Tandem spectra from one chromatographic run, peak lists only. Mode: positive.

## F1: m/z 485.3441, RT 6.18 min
485.344:999 483.319:85 133.087:83 282.903:83 277.125:82 344.148:82 246.159:80 478.265:78 299.038:74 451.208:74 405.133:70 205.084:69 300.844:69 413.852:69 264.147:67 465.395:67 128.990:66 482.265:64

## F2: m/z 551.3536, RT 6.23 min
551.354:999 549.316:405 548.314:367 223.089:79 197.990:75 127.036:73 394.249:69 473.228:67 528.494:67 156.070:66 184.112:66 211.151:63 338.267:62 112.075:61 395.940:58 549.503:58 466.229:56 210.149:55

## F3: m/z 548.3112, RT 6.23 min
548.310:999 546.405:255 177.105:236 154.065:184 529.370:154 415.023:133 545.363:131 527.493:122 155.068:118 287.174:116 507.255:114 530.383:111 206.164:103 343.138:103 287.142:99 230.930:96 153.126:94 248.940:94

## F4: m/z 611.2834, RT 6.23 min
611.286:999 495.239:206 596.269:189 509.249:185 524.236:178 567.263:174 583.274:159 496.249:158 569.272:158 597.267:139 595.290:138 451.261:99 537.255:95 568.268:94 481.242:78 482.251:71 272.158:70 131.088:67

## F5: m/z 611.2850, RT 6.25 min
611.285:999 596.260:134 597.269:79 509.214:68 495.239:62 567.258:53 568.259:47 524.245:44 595.284:42 509.253:41 451.256:37 493.273:34 598.271:34 496.244:34 593.274:34 510.227:33 581.273:31 506.229:28

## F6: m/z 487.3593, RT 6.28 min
487.360:999 485.346:346 485.781:36 291.154:29 359.208:28 264.785:27 338.215:27 155.066:24 484.361:24 419.292:22 142.059:22 367.158:22 295.196:21 360.209:21 423.029:21 105.069:20 195.094:20 209.115:20

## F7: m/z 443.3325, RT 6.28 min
443.333:999 441.316:577 315.180:39 247.219:35 373.054:33 250.116:32 441.266:30 337.762:27 421.924:27 368.272:26 441.768:26 361.168:25 229.176:24 373.231:24 160.090:23 304.914:22 136.993:21 111.119:20

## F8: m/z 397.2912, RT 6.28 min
397.293:999 271.151:150 207.099:101 356.298:92 319.216:89 336.961:84 270.123:81 317.185:75 340.360:75 245.087:72 319.164:72 247.210:69 263.132:69 337.177:69 313.255:67 208.951:66 322.042:66 334.165:64

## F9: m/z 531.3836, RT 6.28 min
531.387:999 529.374:567 140.918:98 529.822:81 325.077:79 315.171:75 338.022:75 176.070:73 171.064:72 149.089:69 260.062:69 403.230:69 420.687:69 209.123:64 321.171:64 329.163:64 513.341:64 419.186:61

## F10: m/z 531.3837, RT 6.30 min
531.385:999 529.372:686 133.096:86 177.109:86 319.144:82 462.533:82 461.835:80 276.010:79 403.234:79 469.126:79 133.080:74 288.887:73 375.337:73 167.105:68 149.092:67 468.001:67 108.950:65 199.095:65

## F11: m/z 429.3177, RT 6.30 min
429.317:999 427.205:225 371.231:72 426.750:70 158.968:69 213.123:69 397.244:69 295.192:66 289.205:65 404.741:62 427.305:58 203.182:56 320.917:56 321.114:56 295.165:54 352.278:53 367.291:52 415.255:52

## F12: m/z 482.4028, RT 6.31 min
465.383:999 283.177:771 463.363:692 359.199:621 399.309:528 466.374:514 448.250:464 232.117:414 177.116:385 433.262:371 133.081:364 149.007:350 482.402:342 279.137:335 307.861:335 397.470:335 427.211:335 465.920:335

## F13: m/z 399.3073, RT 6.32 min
399.308:999 397.291:273 207.097:63 135.080:40 162.100:38 291.222:35 356.193:34 265.128:33 272.161:33 263.125:31 133.107:30 239.184:29 376.097:28 397.239:28 397.744:28 150.053:27 332.954:27 91.051:26

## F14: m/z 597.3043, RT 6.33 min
597.307:999 595.383:783 569.273:127 331.199:103 579.297:103 495.250:85 170.035:61 524.265:61 397.351:58 312.041:57 511.273:55 523.266:55 299.916:54 427.206:54 583.472:54 136.007:52 433.241:52 451.243:52

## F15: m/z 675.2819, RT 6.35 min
675.282:999 596.290:254 568.302:198 597.299:160 569.307:155 523.257:133 555.297:131 509.240:126 673.382:110 661.450:90 270.977:85 314.270:85 522.276:83 479.354:81 180.067:76 198.113:76 495.320:76 264.924:75

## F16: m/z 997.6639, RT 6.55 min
997.664:999 508.065:69 313.199:62 319.184:59 684.776:56 194.070:55 952.133:55 271.161:54 669.849:54 932.364:52 576.289:51 335.137:50 272.165:49 806.707:49 317.901:47 475.910:47 633.320:47 634.387:47

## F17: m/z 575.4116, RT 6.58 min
575.414:999 210.117:113 555.252:108 387.170:102 161.197:95 364.193:89 491.875:87 291.229:84 321.167:84 448.279:84 349.192:82 561.393:82 236.155:80 324.837:76 458.232:74 556.293:74 530.376:72 302.881:71

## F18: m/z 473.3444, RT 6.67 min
473.343:999 471.243:88 185.117:47 268.963:47 461.796:44 348.731:39 444.230:39 459.272:39 142.940:38 171.116:38 358.239:38 454.316:35 427.181:34 455.671:34 466.891:34 428.103:33 471.309:33

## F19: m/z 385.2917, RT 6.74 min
385.293:999 377.324:57 195.122:22 198.195:18 383.288:17 250.119:16 364.846:16 282.281:15 309.235:15 189.048:15 249.933:15 357.125:15 266.075:14 324.855:14 187.048:13 374.693:13 167.038:13 117.088:13

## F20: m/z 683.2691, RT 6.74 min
683.268:999 596.263:579 581.238:354 567.261:217 568.265:183 609.245:163 597.268:149 582.241:146 226.949:130 578.278:108 579.259:107 535.190:105 680.865:98 525.231:93 554.246:93 419.238:83 492.216:83 340.022:81

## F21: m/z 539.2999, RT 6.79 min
539.301:999 507.273:274 508.276:143 435.247:125 436.257:88 434.247:83 421.232:77 463.279:69 495.271:49 494.263:45 422.230:44 437.257:37 406.213:36 450.287:32 419.215:30 453.253:29 428.346:27 371.226:26

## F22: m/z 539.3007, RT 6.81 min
539.301:999 435.253:156 507.276:154 421.237:137 434.243:86 436.254:78 508.276:77 494.265:61 463.284:53 451.251:50 437.260:40 420.232:33 448.258:31 423.261:30 464.276:29 452.250:28 405.204:27 495.270:27

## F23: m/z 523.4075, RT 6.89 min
509.404:999 523.406:760 327.201:656 133.088:378 315.286:209 510.402:158 177.111:147 309.187:114 183.213:103 521.246:90 521.341:89 285.258:84 131.071:82 271.263:82 179.130:79 173.082:77 283.174:76 520.263:76

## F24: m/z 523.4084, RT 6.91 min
509.403:999 523.409:845 327.199:550 510.407:250 133.086:187 177.110:171 328.202:94 521.343:78 465.370:70 221.139:67 283.172:61 315.289:57 183.210:56 429.224:53 351.214:50 397.153:49 226.961:48 117.097:47

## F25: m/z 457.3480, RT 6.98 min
457.350:999 233.180:77 158.963:76 324.866:76 243.127:70 396.370:65 312.266:63 123.114:60 197.109:60 377.333:60 372.858:58 386.172:58 257.178:56 415.839:55 386.266:54 288.914:52 380.875:52 172.152:51

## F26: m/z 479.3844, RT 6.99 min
465.379:999 283.176:545 466.381:153 177.114:152 477.317:119 265.167:95 284.175:95 133.084:94 221.139:92 462.198:85 377.337:78 476.348:65 135.096:62 271.264:62 144.080:60 216.143:60 414.865:59 63.052:54

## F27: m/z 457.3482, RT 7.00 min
457.348:999 455.332:76 344.788:47 173.106:43 269.267:39 306.187:37 439.302:37 325.203:35 407.910:35 430.355:32 331.293:31 226.215:30 255.171:30 395.373:30 415.303:30 452.778:30 312.133:29 435.208:29

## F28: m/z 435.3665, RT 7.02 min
421.352:999 239.148:439 422.358:191 433.290:153 271.256:89 177.113:79 414.379:77 133.087:75 315.288:75 240.158:71 285.184:67 421.454:65 341.235:56 151.093:54 379.176:54 127.150:53 310.188:52 99.121:47

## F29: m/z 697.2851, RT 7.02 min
697.287:999 596.262:308 598.274:212 568.264:162 567.260:128 595.220:127 597.266:124 631.421:124 581.235:123 288.915:113 582.244:113 553.217:109 695.419:109 533.220:106 583.265:106 633.431:103 579.256:89 519.206:84

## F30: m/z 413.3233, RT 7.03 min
413.323:999 393.350:179 199.149:166 396.362:128 395.361:104 235.256:102 371.160:102 253.138:96 410.301:82 344.248:80 411.344:80 84.920:79 173.130:77 293.093:77 394.887:75 161.134:73 181.193:73 254.145:72

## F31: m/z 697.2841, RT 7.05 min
697.286:999 596.263:589 581.234:339 567.260:246 582.240:196 533.223:190 579.265:171 568.263:166 597.263:165 551.231:108 631.417:96 595.224:95 598.264:89 518.193:78 551.271:78 505.213:74 632.420:66 495.242:65

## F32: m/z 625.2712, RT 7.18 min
625.276:999 529.254:136 537.218:115 204.094:113 417.849:109 171.023:107 553.262:104 595.086:104 623.295:102 164.077:96 373.184:94 521.248:92 476.204:90 227.180:89 330.124:89 455.267:89 608.420:85 357.915:83

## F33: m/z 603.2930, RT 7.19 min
603.293:999 515.240:390 516.247:205 493.262:112 517.256:75 494.257:74 557.234:41 495.278:34 139.875:34 473.256:33 575.276:32 443.219:31 560.315:30 457.228:29 513.255:27 529.259:27 410.277:26 217.054:25

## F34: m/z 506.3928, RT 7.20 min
506.391:999 327.199:116 183.210:54 133.086:52 265.080:48 177.113:36 134.085:35 151.091:33 271.272:33 360.298:33 431.139:33 404.340:32 223.163:31 283.192:31 327.832:31 399.309:30 503.403:30 392.254:29

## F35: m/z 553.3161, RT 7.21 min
553.318:999 435.255:217 507.276:195 421.236:166 436.256:113 551.352:111 434.243:105 463.283:69 508.271:53 479.241:49 437.252:46 471.975:45 275.042:43 551.814:43 371.226:42 538.344:40 158.963:40 465.275:39

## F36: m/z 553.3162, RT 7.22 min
553.317:999 435.253:275 507.275:255 436.261:147 421.237:119 551.352:111 508.275:84 419.219:75 464.284:62 437.272:61 494.270:57 422.243:50 405.204:50 479.241:49 462.279:46 463.286:40 434.244:40 524.268:34

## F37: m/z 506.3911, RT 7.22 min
506.391:999 327.200:135 504.333:45 239.154:41 404.331:33 403.320:31 367.146:29 389.307:28 166.085:28 122.096:27 356.091:27 489.319:27 503.394:27 171.062:25 105.071:25 427.675:25 429.298:25 465.134:25

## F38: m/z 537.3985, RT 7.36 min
255.232:999 256.237:256 535.331:163 537.398:112 404.861:77 459.281:66 463.308:63 258.235:62 406.204:62 300.261:59 133.084:58 399.298:58 228.126:57 257.232:56 297.842:56 327.204:56 535.268:56 255.049:54

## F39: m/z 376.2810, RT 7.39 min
376.281:999 374.314:102 225.085:83 374.216:77 177.122:75 157.107:74 166.085:74 105.071:72 96.052:71 223.095:63 185.139:60 372.765:60 374.277:60 190.048:59 197.123:57 346.860:57 130.080:54 242.929:53

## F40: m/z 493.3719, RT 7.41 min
255.231:999 256.235:338 356.908:79 228.965:61 131.069:60 255.044:58 283.181:57 429.001:55 362.084:47 381.251:47 221.140:46 392.257:46 283.214:45 463.255:44 239.156:42 257.237:41 327.219:41 148.039:40

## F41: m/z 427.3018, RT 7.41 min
427.300:999 167.988:76 287.154:75 424.257:70 233.186:69 238.086:69 350.886:69 312.305:67 414.204:67 173.080:66 288.920:66 293.117:66 424.290:66 241.915:64 286.075:61 363.156:61 343.156:60 385.218:60

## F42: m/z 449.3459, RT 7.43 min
255.232:999 256.238:191 257.243:85 87.062:77 342.195:58 317.926:57 305.157:55 135.115:52 382.870:51 404.276:49 385.234:47 429.336:46 105.069:44 196.085:44 375.210:44 429.377:44 125.092:43 447.288:43

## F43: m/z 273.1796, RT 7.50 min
273.180:999 230.219:235 229.737:118 110.106:107 229.219:90 100.998:85 111.123:85 109.102:81 257.012:81 271.282:75 201.114:73 231.215:73 253.207:73 271.202:73 117.086:71 201.040:71 219.100:71 227.913:71

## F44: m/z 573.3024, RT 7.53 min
573.303:999 570.317:118 296.191:98 309.182:92 243.932:85 185.049:83 267.200:81 347.083:81 121.060:80 159.001:80 281.045:80 138.130:78 267.163:76 279.103:74 318.082:72 325.160:72 493.413:72 363.198:71

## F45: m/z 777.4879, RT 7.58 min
777.493:999 171.137:108 640.794:108 528.636:100 294.936:92 641.107:86 774.540:84 363.134:82 249.154:80 337.188:79 667.317:79 684.094:79 775.533:79 775.899:79 327.944:77 369.913:77 353.161:75 447.142:75

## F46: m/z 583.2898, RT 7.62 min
583.289:999 581.308:232 555.269:187 527.260:134 423.218:99 556.276:78 528.265:77 424.221:75 509.243:69 400.368:68 496.250:68 554.267:62 553.277:59 580.363:59 479.244:54 440.279:53 435.264:52 493.254:51

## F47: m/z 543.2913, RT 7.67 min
543.294:999 423.346:317 365.299:191 424.349:180 142.937:90 360.892:82 51.017:75 473.832:74 237.926:72 534.274:72 158.998:70 385.308:67 507.508:67 320.878:64 289.140:60 395.682:60 381.290:57 209.034:56

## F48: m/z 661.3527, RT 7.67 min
661.353:999 659.391:128 641.413:101 348.894:94 341.116:90 223.109:89 463.221:87 305.223:85 333.121:85 327.219:81 247.206:80 340.900:80 177.085:78 397.156:78 282.903:76 341.929:76 362.921:74 491.888:72

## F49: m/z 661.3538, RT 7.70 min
661.355:999 541.407:121 437.344:101 638.277:81 584.464:74 293.141:72 133.084:70 541.461:70 554.300:70 265.962:68 365.310:68 239.082:64 118.061:62 371.157:62 430.908:62 503.022:61 315.312:58 286.241:57

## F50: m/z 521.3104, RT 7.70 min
441.356:999 442.358:315 424.346:68 270.324:61 442.303:59 187.118:57 371.249:56 395.168:56 391.257:52 315.959:50 399.835:50 519.348:50 519.696:49 521.312:49 387.977:47 434.253:47 498.989:46 518.367:46

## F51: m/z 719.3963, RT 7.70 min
719.397:999 226.952:228 717.388:111 271.085:87 304.963:87 242.926:86 642.498:84 717.010:81 187.080:77 310.907:77 305.850:76 399.131:76 213.082:74 457.329:74 539.768:74 124.936:72 293.246:72 208.054:69

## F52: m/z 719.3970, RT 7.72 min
719.398:999 717.447:68 479.167:65 584.781:65 337.137:61 387.166:61 714.874:59 717.350:57 304.233:56 599.454:56 200.950:55 270.977:55 667.820:55 294.188:53 535.637:53 717.692:53 203.139:52 717.559:52

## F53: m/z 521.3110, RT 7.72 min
441.355:999 442.355:250 443.356:186 489.420:95 309.907:93 355.746:89 307.275:88 418.192:82 450.380:80 476.253:80 254.885:78 445.725:75 473.282:75 504.326:75 461.181:73 195.119:71 204.108:71 231.178:69

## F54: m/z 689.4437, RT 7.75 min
689.443:999 545.324:69 173.140:68 490.340:43 687.385:43 487.361:42 257.108:42 532.459:41 508.361:39 319.222:38 171.145:37 433.838:35 288.927:34 333.877:34 627.811:34 105.069:34 313.216:34 501.099:34

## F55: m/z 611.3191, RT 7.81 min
611.320:999 394.350:104 554.289:92 452.260:91 583.290:91 300.206:85 481.266:80 555.303:79 288.890:76 609.359:75 523.271:74 451.239:67 526.277:63 544.769:61 501.269:59 609.290:59 506.272:58 509.275:56

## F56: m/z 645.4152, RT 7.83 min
645.418:999 319.219:50 158.966:43 334.198:36 642.607:36 513.219:35 360.193:35 448.317:35 540.901:35 437.715:34 452.825:34 643.427:34 329.217:33 565.494:33 200.950:31 239.104:31 289.930:31 366.327:31

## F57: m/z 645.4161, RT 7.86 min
645.418:999 226.952:37 171.136:34 642.455:31 382.217:30 592.237:29 521.799:28 501.306:27 403.273:25 257.118:25 601.441:24 287.269:23 360.208:23 475.229:23 234.138:22 573.841:22 424.896:22 316.314:21

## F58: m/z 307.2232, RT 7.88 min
307.225:999 305.157:270 259.177:36 142.955:34 184.914:34 305.222:33 260.126:32 291.892:31 175.155:31 274.128:31 154.019:27 275.138:26 163.115:26 121.097:25 153.072:24 304.712:23

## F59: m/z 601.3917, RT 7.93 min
601.392:999 171.142:47 497.346:45 598.455:42 227.222:41 266.173:41 559.320:41 599.342:41 461.946:37 323.124:37 477.543:37 189.053:36 388.251:35 599.421:35 458.278:34 531.352:33 133.986:32 321.238:32

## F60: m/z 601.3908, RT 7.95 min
601.392:999 599.413:47 242.929:36 226.952:35 332.918:34 343.204:33 598.441:33 566.388:32 199.131:31 271.085:31 508.307:31 540.068:31 570.798:31 226.215:31 154.073:29 335.264:29 458.393:29 253.172:28

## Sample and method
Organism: Cyanobacteria
Mass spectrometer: maXis
Preparation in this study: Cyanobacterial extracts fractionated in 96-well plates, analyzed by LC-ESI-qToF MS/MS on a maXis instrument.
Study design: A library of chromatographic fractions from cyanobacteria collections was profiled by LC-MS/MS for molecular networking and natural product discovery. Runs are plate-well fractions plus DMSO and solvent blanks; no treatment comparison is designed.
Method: LC-ESI-qToF MS/MS, maXis
Data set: Cyanobacteria
MassIVE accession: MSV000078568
